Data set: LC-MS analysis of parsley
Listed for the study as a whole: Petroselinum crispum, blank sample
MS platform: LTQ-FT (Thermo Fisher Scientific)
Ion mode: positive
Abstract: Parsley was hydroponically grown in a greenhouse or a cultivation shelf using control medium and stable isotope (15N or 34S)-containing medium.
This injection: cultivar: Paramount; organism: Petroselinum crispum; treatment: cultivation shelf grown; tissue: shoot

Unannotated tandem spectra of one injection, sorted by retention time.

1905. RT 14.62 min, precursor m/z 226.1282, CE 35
73.938 3
83.106 2
83.989 3
90.936 2
96.947 2
110.030 8
116.137 4
120.059 14
129.021 3
139.177 4
148.007 5
151.907 4
156.107 4
162.061 2
163.078 14
164.200 3
167.966 11
169.985 2
180.028 28
182.177 2
183.186 3
185.015 12
186.184 10
191.211 2
192.849 2
197.219 5
203.128 11
209.023 100

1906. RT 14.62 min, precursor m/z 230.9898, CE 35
69.987 15
71.067 2
84.044 3
114.875 7
129.028 4
133.116 3
139.976 2
142.058 36
142.940 44
144.854 5
154.928 4
158.807 8
168.901 53
170.137 9
171.219 37
185.165 78
189.799 7
196.101 18
199.123 7
200.180 6
200.903 28
202.796 12
213.137 100
213.985 14
222.042 11

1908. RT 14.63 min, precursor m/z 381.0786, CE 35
161.924 4
179.058 7
186.929 1
201.001 88
205.144 2
219.069 100
233.250 2
233.934 5
235.174 2
244.016 2
246.804 11
249.196 3
251.053 32
259.248 2
262.802 4
275.108 3
283.018 7
294.165 2
304.858 14
305.732 2
330.915 3
336.203 7
337.207 8
340.729 5
344.074 6
345.071 28
357.743 1
363.174 40

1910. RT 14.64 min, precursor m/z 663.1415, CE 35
209.194 2
286.856 4
302.880 3
307.199 4
321.362 6
358.738 2
383.191 2
391.406 4
410.688 1
415.316 2
437.277 1
453.996 2
455.088 100
465.068 5
471.117 2
479.163 5
497.225 4
500.880 9
542.921 2
558.592 7
566.783 6
573.058 1
617.181 2
644.494 2
645.351 1

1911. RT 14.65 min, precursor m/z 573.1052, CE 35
261.076 6
276.984 11
290.990 4
307.063 4
319.095 6
320.821 5
322.316 7
347.125 6
360.013 4
363.918 7
365.114 100
378.035 6
379.140 5
381.114 29
393.214 12
397.129 17
398.912 4
410.034 13
410.981 20
425.136 6
439.080 39
442.343 4
453.315 7
469.046 10
477.070 7
501.387 5
537.250 16
555.200 90

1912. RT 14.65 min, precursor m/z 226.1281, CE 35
84.093 4
99.103 2
120.112 3
139.927 9
163.021 7
164.945 4
166.211 1
167.965 4
180.021 23
182.216 11
184.025 1
184.851 13
186.079 4
189.980 2
190.943 2
194.072 1
195.183 25
197.114 2
198.148 5
199.215 5
208.254 100
209.118 85

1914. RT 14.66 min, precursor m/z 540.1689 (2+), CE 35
279.014 17
289.160 25
330.326 22
331.999 100
337.424 38
351.137 25
358.921 24
359.996 47
368.389 42
369.410 51
377.903 31
404.199 27
405.967 26
409.222 42
411.128 22
424.189 22
435.868 38
442.031 19
453.235 33
455.298 49
475.769 41
480.153 36
493.981 26
500.316 63
504.064 43
520.987 55
522.209 78
663.145 50

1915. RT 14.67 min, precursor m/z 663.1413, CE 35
243.158 1
251.180 2
258.950 2
269.001 5
276.963 3
286.878 1
289.189 3
305.192 3
306.035 4
320.871 3
349.249 3
397.202 1
399.990 1
418.913 7
437.109 9
445.259 2
452.134 3
453.311 4
455.133 100
460.696 1
478.786 5
483.199 2
501.134 7
516.495 2
543.396 3
645.162 7

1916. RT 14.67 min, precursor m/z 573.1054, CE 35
261.174 4
277.081 10
286.892 4
303.281 6
307.098 7
307.752 3
318.017 6
320.933 12
323.119 3
333.164 3
336.251 3
337.109 3
360.186 7
365.070 56
377.320 3
380.965 25
393.016 14
396.784 3
398.023 4
399.114 4
411.340 7
435.210 4
438.943 5
453.243 7
469.052 12
483.275 4
536.920 12
555.154 100

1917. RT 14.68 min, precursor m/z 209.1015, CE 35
80.874 3
84.121 3
89.920 2
94.948 2
109.029 2
118.941 3
121.017 6
123.015 3
124.958 4
131.050 11
137.058 19
138.097 3
139.118 2
145.048 6
149.052 6
150.116 10
153.032 3
162.959 100
165.074 7
167.965 3
176.952 35
180.043 3
181.083 15
186.003 4
191.089 51
192.813 7
194.132 5
200.155 12

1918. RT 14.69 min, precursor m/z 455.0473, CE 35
263.029 2
307.036 3
319.152 3
321.001 2
323.141 1
349.047 14
351.041 4
366.897 1
391.027 2
393.033 6
409.090 2
419.073 11
437.008 100

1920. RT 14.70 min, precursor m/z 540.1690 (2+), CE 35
215.729 33
246.185 24
248.352 35
331.899 61
349.254 41
354.239 86
355.175 41
356.179 36
363.980 39
368.943 72
375.246 40
378.341 40
391.216 21
404.084 30
405.751 61
408.370 56
423.907 25
442.181 44
447.423 26
449.956 30
452.820 68
494.055 80
508.160 97
512.876 61
521.435 68
522.488 83
663.012 100
923.296 49

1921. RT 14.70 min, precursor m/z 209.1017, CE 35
64.966 4
109.935 2
112.148 3
125.076 23
126.046 4
130.864 2
133.135 2
135.829 4
142.951 5
144.992 1
150.152 13
153.168 7
159.087 4
162.981 100
164.145 7
165.079 7
167.132 5
167.960 6
175.082 1
176.992 50
179.084 14
181.041 56
188.044 10
191.144 60
192.085 2
193.051 12
194.239 4
199.138 5

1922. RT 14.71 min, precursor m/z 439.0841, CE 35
231.120 10
305.044 3
314.955 1
333.045 11
334.064 1
335.020 3
359.119 2
377.032 6
378.897 2
393.926 24
395.024 17
403.076 11
420.978 100

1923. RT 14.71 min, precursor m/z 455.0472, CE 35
263.010 2
303.090 1
307.039 2
318.997 2
321.101 2
323.170 1
349.162 14
351.088 4
366.905 2
391.076 2
393.094 6
408.972 2
419.147 12
437.056 100

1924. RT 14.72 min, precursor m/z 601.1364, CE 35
213.819 6
241.140 7
277.059 12
361.012 8
379.122 24
391.203 16
392.274 4
393.100 18
396.974 6
403.197 6
409.254 100
421.085 21
424.145 17
425.073 49
437.982 18
438.995 99
478.831 10
485.233 18
490.960 7
501.558 4
505.278 12
522.875 5
554.227 6
555.254 6
564.918 13
571.342 5
582.446 53
583.312 93

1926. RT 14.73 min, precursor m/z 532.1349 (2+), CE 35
209.161 11
225.990 10
255.001 12
281.118 20
305.147 11
306.705 32
314.538 11
324.146 23
339.100 17
340.098 54
340.978 19
341.915 11
364.992 29
384.271 10
386.585 11
393.404 11
397.016 37
398.074 100
403.113 14
429.727 12
439.152 10
458.399 11
468.465 36
513.527 56
567.644 11
646.966 28
662.691 10
854.891 12

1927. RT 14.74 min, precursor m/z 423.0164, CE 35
214.197 14
215.053 80
230.912 19
246.986 1
260.027 2
288.882 1
317.138 17
318.216 4
319.180 2
332.105 1
334.949 2
343.148 1
361.036 9
378.041 2
379.042 2
387.132 25
405.096 100

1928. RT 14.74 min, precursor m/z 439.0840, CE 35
231.101 4
305.016 3
315.011 2
332.995 9
334.204 1
335.103 2
359.095 1
377.071 4
394.037 23
395.008 14
403.071 10
420.980 100

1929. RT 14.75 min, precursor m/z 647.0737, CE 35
421.036 8
437.083 2
439.051 100
454.427 2
455.154 44
548.967 1
629.281 2

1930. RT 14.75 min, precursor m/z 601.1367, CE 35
213.032 11
277.010 36
291.275 29
305.056 18
306.950 10
313.226 15
337.237 23
353.306 8
361.213 16
379.141 14
391.926 9
393.008 60
408.391 11
409.259 97
420.781 11
425.095 30
428.221 11
439.090 69
466.563 8
490.093 16
497.367 11
520.212 20
540.459 18
554.635 8
565.352 19
582.243 14
583.254 100
592.649 12

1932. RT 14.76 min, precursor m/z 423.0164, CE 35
215.119 65
230.986 23
259.984 2
289.183 2
317.112 19
318.114 2
319.026 3
334.841 2
343.121 1
358.684 1
361.100 8
378.308 1
379.239 3
387.092 25
405.122 100

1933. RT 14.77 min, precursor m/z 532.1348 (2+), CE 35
180.121 44
222.024 28
282.322 20
306.874 46
323.112 50
340.359 24
364.917 32
370.482 23
385.320 40
386.641 16
397.185 29
398.216 20
399.256 49
403.431 60
416.216 41
427.533 15
436.204 22
442.113 25
449.721 27
456.513 16
457.532 32
467.162 15
495.602 19
496.918 33
514.163 100
579.896 18
646.781 66
647.428 16

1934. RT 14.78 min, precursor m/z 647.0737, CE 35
402.888 1
420.990 6
437.104 4
438.999 100
455.087 53

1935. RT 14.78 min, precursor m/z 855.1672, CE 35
466.922 45
484.900 100
485.566 33
500.871 18
512.572 25
590.366 48
663.255 30
838.593 15

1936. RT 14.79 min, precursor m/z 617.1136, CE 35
277.164 6
288.919 3
349.097 1
359.068 3
379.041 13
388.961 1
391.034 7
407.113 6
408.086 8
409.159 23
423.227 2
425.117 100
437.088 4
454.842 9
571.193 2
581.120 5
599.012 58

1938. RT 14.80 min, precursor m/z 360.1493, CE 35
126.895 5
145.067 5
162.869 3
180.008 5
198.109 8
246.806 1
255.919 2
259.316 2
264.107 3
271.154 1
288.324 10
289.031 6
314.089 1
323.964 6
324.863 100
340.854 2
342.221 15
342.936 67

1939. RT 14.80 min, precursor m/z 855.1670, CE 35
377.188 59
438.704 100
485.134 88
494.597 63
541.241 50
663.355 29
722.513 74

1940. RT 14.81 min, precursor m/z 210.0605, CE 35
174.997 7
192.874 100

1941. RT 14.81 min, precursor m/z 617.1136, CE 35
277.097 5
289.128 2
312.869 1
335.254 2
347.176 2
349.205 1
361.192 1
379.034 10
390.906 4
407.184 5
408.317 7
409.056 24
423.099 3
424.355 16
425.102 100
437.051 5
455.067 16
469.174 2
511.037 1
512.898 2
553.157 2
553.920 1
571.193 2
581.066 4
597.722 1
599.051 58

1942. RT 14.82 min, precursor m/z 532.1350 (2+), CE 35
174.843 3
209.008 6
306.687 4
324.136 6
324.984 2
334.956 3
339.699 4
360.276 3
364.733 7
367.050 4
370.693 12
380.736 3
398.023 2
433.216 3
435.582 10
436.472 3
439.060 10
455.096 5
479.182 4
496.185 4
509.364 6
514.161 18
515.320 4
646.259 9
646.862 100
662.573 13
853.734 15
854.514 14

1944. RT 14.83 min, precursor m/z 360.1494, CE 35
115.983 1
127.009 5
144.869 4
162.984 5
180.089 6
181.074 2
198.124 8
228.023 1
255.308 2
258.239 1
258.916 3
261.976 2
264.057 2
270.208 2
276.264 5
276.976 5
288.885 25
300.018 1
305.827 1
306.797 16
314.121 1
322.863 1
324.242 29
324.959 100
336.371 1
341.724 12
342.830 88

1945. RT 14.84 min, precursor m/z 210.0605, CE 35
174.968 6
192.936 100

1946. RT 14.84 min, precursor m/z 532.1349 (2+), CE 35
208.439 9
209.086 8
305.295 9
307.118 6
310.827 5
322.998 5
324.286 6
346.171 5
351.001 4
360.682 5
364.622 14
370.914 5
382.318 5
397.909 15
416.807 9
435.016 4
439.024 18
452.118 15
455.038 13
458.217 4
493.545 5
514.169 8
515.136 9
646.854 100
662.382 14
663.044 14
852.696 6
854.140 27

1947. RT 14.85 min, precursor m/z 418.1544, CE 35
136.158 5
152.106 26
169.054 4
169.984 34
212.251 13
213.763 9
231.052 15
256.247 15
269.196 9
271.242 6
284.165 10
286.231 6
302.236 9
305.157 5
307.052 6
314.152 27
327.240 7
329.896 5
332.402 4
338.301 9
356.112 22
358.051 12
364.780 4
374.164 88
382.444 19
389.396 7
399.951 100
401.071 20

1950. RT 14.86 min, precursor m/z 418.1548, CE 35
129.167 7
152.120 7
160.956 6
170.081 20
204.173 5
210.073 10
211.959 12
236.205 9
238.109 8
238.900 9
246.809 9
254.155 7
282.268 6
301.103 8
314.162 28
315.180 5
322.271 13
326.287 13
343.167 5
347.378 12
356.268 16
358.388 7
365.007 14
374.240 58
386.149 9
396.946 6
400.239 100
409.034 14

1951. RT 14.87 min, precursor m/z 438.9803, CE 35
305.001 4
315.011 2
333.064 9
335.116 2
358.962 1
377.014 6
394.002 30
395.111 12
403.052 10
420.992 100

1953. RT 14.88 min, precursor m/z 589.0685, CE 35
198.992 1
277.044 15
288.985 2
303.055 2
307.038 26
319.039 5
336.404 2
337.039 9
343.043 1
367.049 24
373.137 3
378.940 1
391.062 14
396.339 2
397.006 17
409.037 62
425.907 2
427.115 100
570.479 1
571.188 8

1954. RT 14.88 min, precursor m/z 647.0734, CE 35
247.183 1
321.262 1
333.100 3
339.135 1
403.100 1
421.120 8
421.887 2
424.461 2
438.902 100
439.971 12
455.114 54
456.148 12
483.184 1
486.066 1
518.272 2
518.971 1
543.338 2
555.189 1
619.436 5
629.212 3
630.136 1

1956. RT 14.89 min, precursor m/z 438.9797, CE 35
305.041 3
315.087 2
333.015 8
335.069 2
377.009 5
394.024 29
395.106 12
402.990 11
420.981 100

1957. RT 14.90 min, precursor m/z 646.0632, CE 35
261.912 6
291.138 4
332.408 4
348.117 8
358.395 5
380.173 6
381.301 11
419.383 7
419.985 18
423.076 5
436.001 2
437.255 98
438.155 77
442.897 2
453.112 100
454.110 62
462.879 6
469.501 2
479.115 12
480.324 5
483.703 3
515.993 4
523.304 1
525.145 9
530.931 4
586.049 9
591.194 3
628.077 10

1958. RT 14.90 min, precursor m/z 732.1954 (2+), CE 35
219.117 40
354.237 49
357.186 68
424.199 27
532.070 48
578.448 50
599.105 26
600.626 100

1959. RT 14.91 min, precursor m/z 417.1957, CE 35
134.116 3
166.174 11
170.056 13
210.051 8
212.127 7
220.056 3
232.295 3
233.177 3
262.013 5
264.064 5
269.176 6
282.012 6
286.200 7
314.125 23
320.079 7
322.197 4
328.335 3
328.937 11
337.050 8
345.890 4
356.220 9
361.221 4
372.211 10
374.104 38
382.308 8
385.653 4
400.208 100
408.827 24

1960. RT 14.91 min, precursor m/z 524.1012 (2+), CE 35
232.328 8
241.265 16
267.954 7
271.502 14
308.992 11
331.923 26
346.467 4
347.988 7
390.894 19
392.482 12
395.174 54
412.963 13
420.329 62
426.154 100
439.148 33
440.219 31
444.384 17
478.287 31
479.181 11
486.983 14
506.655 17
647.162 31
705.378 12

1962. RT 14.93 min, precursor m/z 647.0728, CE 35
332.978 2
348.944 2
367.402 5
420.839 7
431.355 1
435.851 1
439.038 100
440.082 12
455.067 74
456.169 14
464.983 1
549.891 2
603.998 1

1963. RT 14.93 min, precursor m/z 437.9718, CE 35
263.049 1
347.869 2
349.102 1
393.984 100
418.980 9
419.992 4

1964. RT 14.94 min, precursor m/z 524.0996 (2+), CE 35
216.937 15
235.169 20
256.153 12
273.993 11
318.170 31
330.963 19
332.372 40
333.374 13
346.788 13
353.228 100
354.007 24
360.959 24
375.992 24
395.015 13
408.398 16
409.655 27
416.280 13
417.691 16
419.139 18
420.491 11
425.919 82
428.265 20
434.320 12
446.336 14
462.314 26
478.323 21
506.044 72
676.035 25

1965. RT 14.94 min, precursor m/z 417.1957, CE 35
134.174 3
152.175 5
170.060 4
174.962 4
194.186 3
226.919 3
241.259 5
255.062 4
256.051 5
284.771 3
289.064 6
299.217 8
314.041 25
314.970 4
319.955 4
322.143 17
332.260 5
337.059 3
338.219 6
343.271 4
346.999 4
356.114 18
365.104 7
372.317 6
374.183 53
399.374 9
400.201 100
401.074 3

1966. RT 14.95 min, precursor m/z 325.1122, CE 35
145.019 2
162.918 4
212.117 4
221.168 1
268.191 100
269.194 21
270.961 1

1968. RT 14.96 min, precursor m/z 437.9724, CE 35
347.949 1
349.015 1
394.000 100
418.994 7
420.018 3

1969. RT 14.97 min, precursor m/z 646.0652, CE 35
291.245 2
322.985 2
324.028 6
337.368 16
359.850 5
365.443 9
402.103 3
418.949 3
420.046 16
425.904 13
437.234 75
438.152 94
453.085 51
454.036 100
454.896 6
456.446 23
463.072 36
464.244 13
465.160 13
479.148 12
483.177 5
514.266 4
583.643 18
601.991 18
627.720 8
628.574 10
